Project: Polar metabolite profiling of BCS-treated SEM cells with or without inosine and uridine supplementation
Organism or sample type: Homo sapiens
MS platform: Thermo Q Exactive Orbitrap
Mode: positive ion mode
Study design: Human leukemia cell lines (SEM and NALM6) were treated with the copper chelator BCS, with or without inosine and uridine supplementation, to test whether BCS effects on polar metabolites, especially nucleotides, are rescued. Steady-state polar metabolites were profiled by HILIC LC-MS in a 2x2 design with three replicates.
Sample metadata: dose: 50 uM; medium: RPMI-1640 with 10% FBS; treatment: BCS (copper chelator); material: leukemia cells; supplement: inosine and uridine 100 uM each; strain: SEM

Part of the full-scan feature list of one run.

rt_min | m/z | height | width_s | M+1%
6.11 | 167.048 | 1.4e5 | 20 | -
6.11 | 124.024 | 1.4e5 | 23 | -
6.11 | 199.001 | 1.1e5 | 13 | -
6.13 | 273.071 | 5.7e5 | 13 | -
6.13 | 367.005 | 3.6e5 | 6 | -
6.13 | 131.126 | 1.9e5 | 9 | -
6.15 | 387.102 | 5.2e5 | 14 | -
6.15 | 190.107 | 2.9e5 | 17 | -
6.15 | 191.102 | 2.8e5 | 9 | -
6.15 | 188.092 | 2.5e5 | 21 | -
6.15 | 415.098 | 2.0e5 | 13 | -
6.15 | 277.055 | 2.0e5 | 17 | -
6.15 | 304.149 | 1.4e5 | 10 | -
6.15 | 305.086 | 1.4e5 | 6 | -
6.15 | 162.076 | 1.2e5 | 18 | -
6.15 | 200.055 | 1.1e5 | 6 | -
6.15 | 284.134 | 9.9e4 | 7 | -
6.17 | 261.144 | 4.8e5 | 10 | -
6.17 | 155.010 | 4.6e5 | 13 | -
6.17 | 182.048 | 3.4e5 | 12 | -
6.17 | 538.004 | 3.2e5 | 16 | -
6.17 | 158.045 | 3.2e5 | 12 | -
6.17 | 171.076 | 2.5e5 | 13 | -
6.17 | 278.123 | 2.4e5 | 13 | -
6.17 | 176.092 | 2.2e5 | 14 | -
6.17 | 258.072 | 2.0e5 | 10 | -
6.17 | 176.038 | 2.0e5 | 12 | -
6.17 | 274.079 | 1.9e5 | 10 | -
6.17 | 653.103 | 1.7e5 | 12 | -
6.17 | 358.124 | 1.7e5 | 12 | -
6.17 | 113.107 | 1.7e5 | 20 | -
6.17 | 124.063 | 1.6e5 | 12 | -
6.17 | 154.050 | 1.3e5 | 88 | -
6.17 | 311.037 | 1.2e5 | 7 | -
6.17 | 241.045 | 1.2e5 | 6 | -
6.17 | 149.071 | 1.2e5 | 13 | -
6.17 | 259.092 | 1.1e5 | 30 | -
6.19 | 116.066 | 8.3e5 | 18 | -
6.19 | 282.083 | 8.0e5 | 13 | 12
6.19 | 167.081 | 5.1e5 | 16 | -
6.19 | 217.118 | 3.3e5 | 12 | -
6.19 | 187.108 | 3.1e5 | 13 | -
6.19 | 246.061 | 2.9e5 | 12 | -
6.19 | 119.081 | 2.5e5 | 80 | -
6.19 | 710.997 | 2.3e5 | 8 | -
6.19 | 325.064 | 2.1e5 | 9 | -
6.19 | 306.081 | 2.0e5 | 14 | -
6.19 | 297.069 | 1.5e5 | 8 | -
6.19 | 186.095 | 1.5e5 | 15 | -
6.19 | 401.070 | 1.4e5 | 8 | -
6.19 | 291.082 | 1.3e5 | 7 | -
6.19 | 129.139 | 1.2e5 | 10 | -
6.19 | 575.129 | 1.2e5 | 10 | -
6.21 | 116.076 | 6.1e5 | 29 | -
6.21 | 116.038 | 3.9e5 | 13 | -
6.21 | 433.108 | 3.1e5 | 14 | -
6.21 | 447.054 | 2.7e5 | 22 | -
6.21 | 786.162 | 2.2e5 | 12 | -
6.21 | 230.066 | 2.1e5 | 16 | -
6.21 | 681.028 | 1.9e5 | 22 | -
6.21 | 258.108 | 1.7e5 | 10 | -
6.21 | 357.081 | 1.6e5 | 9 | -
6.21 | 299.037 | 1.6e5 | 8 | -
6.21 | 127.050 | 1.5e5 | 65 | -
6.21 | 123.055 | 1.4e5 | 23 | -
6.21 | 345.079 | 1.4e5 | 7 | -
6.21 | 117.077 | 1.2e5 | 20 | -
6.21 | 177.131 | 1.1e5 | 7 | -
6.21 | 334.113 | 9.0e4 | 8 | -
6.23 | 116.104 | 4.8e5 | 7 | -
6.23 | 205.082 | 2.0e5 | 14 | -
6.23 | 120.061 | 1.4e5 | 21 | -
6.23 | 244.081 | 1.2e5 | 10 | -
6.23 | 377.118 | 1.1e5 | 15 | -
6.23 | 140.034 | 9.5e4 | 8 | -
6.25 | 233.065 | 6.6e5 | 15 | -
6.25 | 443.102 | 2.8e5 | 16 | -
6.25 | 184.060 | 2.3e5 | 69 | -
6.25 | 386.168 | 1.9e5 | 24 | -
6.25 | 229.082 | 1.8e5 | 32 | -
6.25 | 201.039 | 1.6e5 | 25 | -
6.25 | 391.086 | 1.5e5 | 10 | -
6.25 | 344.133 | 1.5e5 | 9 | -
6.25 | 324.092 | 1.3e5 | 10 | -
6.25 | 559.998 | 1.3e5 | 10 | -
6.25 | 158.027 | 1.2e5 | 9 | -
6.25 | 373.075 | 1.1e5 | 9 | -
6.27 | 463.088 | 7.9e5 | 15 | 20
6.27 | 157.061 | 4.9e5 | 13 | -
6.27 | 555.112 | 4.4e5 | 18 | -
6.27 | 480.115 | 2.3e5 | 15 | -
6.27 | 230.113 | 1.7e5 | 25 | -
6.27 | 544.132 | 1.7e5 | 8 | -
6.27 | 359.253 | 1.6e5 | 48 | -
6.27 | 242.066 | 1.6e5 | 27 | -
6.27 | 554.115 | 1.5e5 | 13 | -
6.27 | 380.155 | 1.5e5 | 20 | -
6.27 | 259.044 | 1.4e5 | 12 | -
6.27 | 215.055 | 1.3e5 | 9 | -
6.27 | 582.147 | 1.3e5 | 8 | -
6.27 | 305.097 | 1.2e5 | 12 | -
6.27 | 327.031 | 1.1e5 | 29 | -
6.28 | 217.082 | 8.3e5 | 18 | -
6.28 | 424.088 | 4.8e5 | 20 | -
6.28 | 441.103 | 3.9e5 | 17 | -
6.28 | 485.070 | 2.9e5 | 16 | -
6.28 | 85.028 | 2.6e5 | 10 | -
6.28 | 424.108 | 2.4e5 | 14 | -
6.28 | 347.097 | 2.1e5 | 23 | -
6.28 | 172.152 | 1.9e5 | 166 | -
6.28 | 144.065 | 1.8e5 | 84 | -
6.28 | 462.091 | 1.8e5 | 13 | -
6.28 | 189.123 | 1.6e5 | 23 | -
6.28 | 97.028 | 1.5e5 | 21 | -
6.28 | 202.119 | 1.5e5 | 47 | -
6.28 | 168.068 | 1.5e5 | 67 | -
6.28 | 297.081 | 1.5e5 | 7 | -
6.28 | 354.103 | 1.4e5 | 9 | -
6.28 | 160.097 | 1.2e5 | 22 | -
6.28 | 307.113 | 1.2e5 | 10 | -
6.30 | 209.044 | 5.4e5 | 23 | -
6.30 | 149.044 | 4.8e5 | 20 | -
6.30 | 141.018 | 4.1e5 | 17 | -
6.30 | 183.029 | 4.1e5 | 17 | -
6.30 | 113.023 | 3.7e5 | 18 | -
6.30 | 87.044 | 3.0e5 | 16 | -
6.30 | 155.034 | 2.6e5 | 18 | -
6.30 | 271.061 | 2.0e5 | 9 | -
6.30 | 515.120 | 1.8e5 | 13 | -
6.30 | 272.076 | 1.6e5 | 13 | -
6.30 | 423.092 | 1.4e5 | 17 | -
6.30 | 302.243 | 1.3e5 | 41 | -
6.30 | 361.123 | 1.2e5 | 15 | -
6.32 | 260.076 | 3.6e5 | 34 | -
6.32 | 142.096 | 3.3e5 | 17 | -
6.32 | 173.044 | 2.9e5 | 14 | -
6.32 | 533.131 | 2.3e5 | 15 | -
6.32 | 501.389 | 2.3e5 | 39 | -
6.32 | 201.051 | 2.0e5 | 28 | -
6.32 | 703.010 | 1.8e5 | 27 | -
6.32 | 500.082 | 1.7e5 | 13 | -
6.32 | 71.013 | 1.6e5 | 21 | -
6.32 | 194.113 | 1.6e5 | 13 | -
6.32 | 142.123 | 1.4e5 | 58 | -
6.32 | 129.054 | 1.2e5 | 13 | -
6.32 | 228.050 | 1.2e5 | 12 | -
6.34 | 256.092 | 5.3e5 | 28 | -
6.34 | 103.039 | 4.6e5 | 23 | -
6.34 | 323.108 | 3.0e5 | 17 | -
6.34 | 263.189 | 2.6e5 | 18 | -
6.34 | 91.054 | 1.8e5 | 57 | -
6.34 | 377.088 | 1.8e5 | 6 | -
6.34 | 547.128 | 1.4e5 | 10 | -
6.34 | 815.632 | 1.2e5 | 23 | -
6.36 | 127.076 | 8.8e5 | 15 | -
6.36 | 319.063 | 7.8e5 | 25 | -
6.36 | 262.092 | 7.0e5 | 27 | -
6.36 | 156.075 | 6.7e5 | 15 | -
6.36 | 185.044 | 3.0e5 | 20 | -
6.36 | 209.049 | 2.4e5 | 23 | -
6.36 | 198.089 | 2.4e5 | 13 | -
6.36 | 453.173 | 2.2e5 | 16 | -
6.36 | 450.170 | 2.2e5 | 13 | -
6.36 | 118.065 | 1.9e5 | 22 | -
6.36 | 129.064 | 1.8e5 | 18 | -
6.36 | 245.055 | 1.8e5 | 6 | -
6.36 | 179.034 | 1.8e5 | 16 | -
6.36 | 630.048 | 1.6e5 | 42 | -
6.36 | 718.572 | 1.6e5 | 69 | -
6.36 | 263.053 | 1.5e5 | 14 | -
6.36 | 152.034 | 1.3e5 | 22 | -
6.36 | 155.071 | 1.1e5 | 7 | -
6.36 | 121.062 | 1.0e5 | 12 | -
6.36 | 420.319 | 1.0e5 | 49 | -
6.36 | 400.305 | 1.0e5 | 9 | -
6.38 | 399.145 | 7.7e5 | 16 | -
6.38 | 147.044 | 5.6e5 | 16 | -
6.38 | 119.049 | 5.4e5 | 16 | -
6.38 | 389.120 | 5.2e5 | 28 | -
6.38 | 367.049 | 5.0e5 | 24 | -
6.38 | 173.081 | 4.0e5 | 17 | -
6.38 | 301.052 | 3.9e5 | 38 | -
6.38 | 167.034 | 2.1e5 | 62 | -
6.38 | 262.960 | 1.9e5 | 7 | -
6.38 | 173.201 | 1.7e5 | 33 | -
6.38 | 101.023 | 1.7e5 | 22 | -
6.38 | 194.102 | 1.6e5 | 31 | -
6.38 | 73.028 | 1.6e5 | 23 | -
6.38 | 164.092 | 1.4e5 | 24 | -
6.38 | 204.123 | 1.3e5 | 12 | -
6.38 | 389.031 | 1.3e5 | 17 | -
6.38 | 168.065 | 1.1e5 | 17 | -
6.40 | 119.034 | 3.4e5 | 21 | -
6.40 | 328.107 | 3.0e5 | 24 | -
6.40 | 144.096 | 2.8e5 | 17 | -
6.40 | 308.133 | 2.3e5 | 20 | -
6.40 | 774.634 | 1.9e5 | 74 | -
6.40 | 306.263 | 1.9e5 | 154 | -
6.40 | 129.091 | 1.6e5 | 9 | -
6.40 | 748.616 | 1.4e5 | 60 | -
6.40 | 192.101 | 1.3e5 | 8 | -
6.40 | 752.556 | 1.1e5 | 27 | -
6.40 | 280.162 | 1.0e5 | 9 | -
6.40 | 395.995 | 1.0e5 | 28 | -
6.40 | 354.102 | 9.2e4 | 15 | -
6.42 | 301.031 | 3.2e5 | 30 | -
6.42 | 326.084 | 1.9e5 | 25 | -
6.42 | 151.096 | 1.8e5 | 83 | -
6.42 | 146.081 | 1.6e5 | 34 | -
6.42 | 202.180 | 1.5e5 | 79 | -
6.42 | 122.070 | 1.2e5 | 17 | -
6.42 | 181.049 | 1.1e5 | 16 | -
6.42 | 114.055 | 9.7e4 | 9 | -
6.42 | 233.113 | 9.2e4 | 16 | -
6.42 | 176.139 | 8.8e4 | 10 | -
6.44 | 274.103 | 6.1e5 | 21 | -
6.44 | 171.076 | 3.9e5 | 23 | -
6.44 | 815.464 | 3.0e5 | 22 | -
6.44 | 206.066 | 2.8e5 | 28 | -
6.44 | 706.536 | 1.4e5 | 50 | -
6.44 | 95.060 | 1.2e5 | 42 | -
6.44 | 272.075 | 1.0e5 | 10 | -
6.44 | 124.039 | 8.8e4 | 10 | -
6.46 | 162.040 | 6.3e5 | 22 | -
6.46 | 246.001 | 4.6e5 | 30 | -
6.46 | 191.038 | 4.4e5 | 23 | -
6.46 | 231.030 | 3.8e5 | 20 | -
6.46 | 203.055 | 1.1e5 | 27 | -
6.48 | 394.170 | 1.4e5 | 17 | -
6.48 | 136.039 | 1.2e5 | 28 | -
6.50 | 814.462 | 4.0e5 | 29 | -
6.50 | 814.630 | 2.1e5 | 82 | -
6.50 | 262.965 | 1.5e5 | 23 | -
6.50 | 744.552 | 9.9e4 | 15 | -
6.52 | 173.092 | 6.7e5 | 20 | -
6.52 | 366.053 | 1.4e5 | 15 | -
6.52 | 325.124 | 1.2e5 | 16 | -
6.52 | 150.112 | 1.1e5 | 41 | -
6.52 | 175.148 | 1.1e5 | 26 | -
6.52 | 778.515 | 9.2e4 | 10 | -
6.54 | 240.050 | 1.3e5 | 29 | -
6.54 | 437.092 | 1.3e5 | 8 | -
6.54 | 157.049 | 1.1e5 | 12 | -
6.55 | 329.047 | 5.2e5 | 17 | -
6.55 | 426.124 | 3.4e5 | 28 | -
6.55 | 385.128 | 3.0e5 | 21 | -
6.55 | 123.080 | 1.1e5 | 17 | -
6.57 | 247.128 | 2.6e5 | 14 | -
6.57 | 172.133 | 2.1e5 | 124 | -
6.57 | 410.129 | 1.2e5 | 20 | -
6.57 | 174.128 | 1.1e5 | 22 | -
6.57 | 834.599 | 9.6e4 | 10 | -
6.57 | 205.097 | 9.2e4 | 14 | -
6.57 | 155.107 | 9.1e4 | 29 | -
6.59 | 234.097 | 8.3e5 | 64 | -
6.59 | 329.061 | 2.8e5 | 12 | -
6.59 | 213.123 | 2.4e5 | 36 | -
6.59 | 794.603 | 1.5e5 | 81 | -
6.59 | 139.039 | 1.2e5 | 23 | -
6.61 | 150.076 | 2.5e5 | 32 | -
6.61 | 244.129 | 2.1e5 | 23 | -
6.61 | 351.043 | 1.4e5 | 9 | -
6.61 | 149.060 | 1.4e5 | 28 | -
6.61 | 228.050 | 1.1e5 | 9 | -
6.61 | 142.086 | 8.7e4 | 15 | -
6.61 | 838.628 | 8.6e4 | 9 | -
6.61 | 135.101 | 8.2e4 | 15 | -
6.63 | 548.504 | 1.1e5 | 23 | -
6.63 | 315.174 | 9.5e4 | 14 | -
6.63 | 413.021 | 9.0e4 | 8 | -
6.65 | 257.026 | 6.4e5 | 13 | -
6.65 | 252.071 | 1.5e5 | 15 | -
6.65 | 372.149 | 8.5e4 | 7 | -
6.67 | 810.131 | 1.4e5 | 21 | -
6.67 | 384.295 | 1.1e5 | 13 | -
6.67 | 385.073 | 9.8e4 | 16 | -
6.67 | 720.587 | 8.6e4 | 6 | -
6.69 | 277.089 | 1.7e5 | 29 | -
6.69 | 358.367 | 1.3e5 | 65 | -
6.69 | 147.080 | 1.0e5 | 30 | -
6.69 | 368.315 | 8.9e4 | 12 | -
6.69 | 238.091 | 8.9e4 | 8 | -
6.69 | 506.257 | 8.8e4 | 8 | -
6.71 | 130.086 | 1.5e5 | 44 | -
6.71 | 112.076 | 9.4e4 | 23 | -
6.71 | 138.091 | 8.5e4 | 13 | -
6.71 | 195.061 | 8.3e4 | 9 | -
6.73 | 201.087 | 4.8e5 | 5 | -
6.73 | 227.102 | 2.3e5 | 17 | -
6.73 | 772.619 | 1.6e5 | 68 | -
6.73 | 245.113 | 1.5e5 | 45 | -
6.73 | 233.085 | 1.5e5 | 36 | -
6.73 | 137.046 | 1.4e5 | 30 | -
6.73 | 270.315 | 1.2e5 | 7 | -
6.73 | 472.240 | 1.0e5 | 8 | -
6.73 | 160.097 | 9.7e4 | 10 | -
6.75 | 88.076 | 7.1e5 | 129 | -
6.75 | 148.097 | 2.1e5 | 53 | -
6.75 | 279.118 | 1.4e5 | 17 | -
6.75 | 200.164 | 1.4e5 | 81 | -
6.75 | 379.086 | 1.1e5 | 10 | -
6.75 | 318.079 | 9.2e4 | 13 | -
6.77 | 186.076 | 4.1e5 | 20 | -
6.77 | 149.027 | 2.1e5 | 21 | -
6.77 | 152.047 | 1.4e5 | 82 | -
6.77 | 174.063 | 1.1e5 | 12 | -
6.79 | 213.160 | 1.2e5 | 28 | -
6.79 | 171.064 | 1.0e5 | 10 | -
6.79 | 225.048 | 9.2e4 | 6 | -
6.79 | 570.457 | 8.4e4 | 8 | -
6.79 | 305.268 | 7.1e4 | 13 | -
6.81 | 344.090 | 3.8e5 | 15 | -
6.81 | 154.044 | 2.6e5 | 15 | -
6.81 | 235.092 | 2.4e5 | 36 | -
6.81 | 89.034 | 1.9e5 | 28 | -
6.81 | 140.071 | 1.6e5 | 17 | -
6.81 | 168.049 | 1.4e5 | 15 | -
6.81 | 158.081 | 1.2e5 | 21 | -
6.83 | 156.102 | 1.5e5 | 45 | -
6.83 | 797.623 | 1.2e5 | 50 | -
6.84 | 285.013 | 2.0e5 | 10 | -
6.86 | 354.336 | 8.6e5 | 5 | -
6.86 | 191.102 | 7.8e5 | 3 | -
6.86 | 292.113 | 6.8e5 | 5 | -
6.86 | 412.389 | 6.4e5 | 5 | -
6.86 | 418.961 | 6.4e5 | 7 | -
6.86 | 201.087 | 6.4e5 | 6 | -
6.86 | 253.104 | 4.8e5 | 114 | -
6.86 | 138.076 | 4.4e5 | 61 | -
6.86 | 680.478 | 4.0e5 | 9 | 40
6.86 | 462.361 | 3.8e5 | 66 | -
6.86 | 172.061 | 3.8e5 | 75 | -
6.86 | 216.087 | 3.4e5 | 27 | -
6.86 | 116.066 | 2.9e5 | 26 | -
6.86 | 245.076 | 2.6e5 | 21 | -
6.86 | 213.087 | 2.5e5 | 9 | -
6.86 | 174.076 | 2.4e5 | 74 | -
6.86 | 156.065 | 2.3e5 | 19 | -
6.86 | 101.071 | 2.2e5 | 3 | -
6.86 | 256.175 | 2.2e5 | 49 | -
6.86 | 178.123 | 2.0e5 | 10 | -
6.86 | 155.081 | 1.7e5 | 9 | -
6.86 | 184.108 | 1.6e5 | 28 | -
6.86 | 186.124 | 1.5e5 | 17 | -
6.86 | 708.487 | 1.4e5 | 53 | -
6.86 | 283.175 | 1.4e5 | 39 | -
6.86 | 126.055 | 1.4e5 | 50 | -
6.86 | 237.196 | 1.3e5 | 9 | -
6.86 | 428.384 | 1.3e5 | 27 | -
6.86 | 345.081 | 1.3e5 | 30 | -
6.86 | 506.257 | 1.2e5 | 5 | -
6.86 | 120.061 | 1.1e5 | 31 | -
6.86 | 400.305 | 1.0e5 | 23 | -
6.86 | 216.196 | 9.9e4 | 30 | -
6.88 | 366.115 | 6.9e5 | 15 | -
6.88 | 173.021 | 5.4e5 | 14 | -
6.88 | 248.076 | 4.1e5 | 48 | -
6.88 | 666.131 | 2.6e5 | 14 | -
6.88 | 137.035 | 2.5e5 | 15 | -
6.88 | 217.071 | 2.2e5 | 54 | -
6.88 | 362.107 | 1.4e5 | 50 | -
6.88 | 333.061 | 1.3e5 | 35 | -
6.88 | 365.107 | 1.3e5 | 43 | -
6.88 | 290.268 | 1.2e5 | 35 | -
6.88 | 277.074 | 1.1e5 | 32 | -
6.88 | 133.032 | 1.0e5 | 26 | -
6.90 | 185.056 | 8.4e5 | 19 | -
6.90 | 98.984 | 3.0e5 | 15 | -
6.90 | 264.088 | 1.5e5 | 29 | -
6.90 | 413.062 | 1.4e5 | 9 | -
6.90 | 322.008 | 1.3e5 | 14 | -
6.90 | 172.141 | 1.2e5 | 67 | -
6.90 | 264.071 | 1.2e5 | 29 | -
6.90 | 335.058 | 9.3e4 | 23 | -
6.90 | 87.623 | 8.3e4 | 21 | -
6.92 | 164.055 | 4.8e5 | 72 | -
6.92 | 155.045 | 4.2e5 | 28 | -
6.92 | 380.118 | 1.5e5 | 63 | -
6.92 | 244.081 | 1.1e5 | 12 | -
6.94 | 298.093 | 4.5e5 | 17 | -
6.94 | 399.088 | 3.7e5 | 22 | -
6.94 | 167.045 | 3.7e5 | 24 | -
6.94 | 187.071 | 2.0e5 | 31 | -
6.94 | 300.994 | 2.0e5 | 13 | -
6.94 | 164.143 | 1.6e5 | 79 | -
6.94 | 735.571 | 1.5e5 | 68 | -
6.94 | 424.108 | 1.5e5 | 52 | -
6.94 | 763.599 | 1.4e5 | 61 | -
6.94 | 387.089 | 1.3e5 | 19 | -
6.94 | 207.061 | 1.2e5 | 15 | -
6.94 | 75.100 | 1.2e5 | 16 | -
6.94 | 408.113 | 1.2e5 | 43 | -
6.94 | 768.587 | 9.7e4 | 22 | -
6.94 | 251.076 | 9.5e4 | 16 | -
6.94 | 119.049 | 9.2e4 | 9 | -
6.94 | 329.086 | 8.9e4 | 7 | -
6.96 | 454.119 | 5.7e5 | 25 | 21
6.96 | 275.074 | 4.6e5 | 56 | -
6.96 | 196.073 | 2.7e5 | 34 | -
6.96 | 368.118 | 2.3e5 | 13 | -
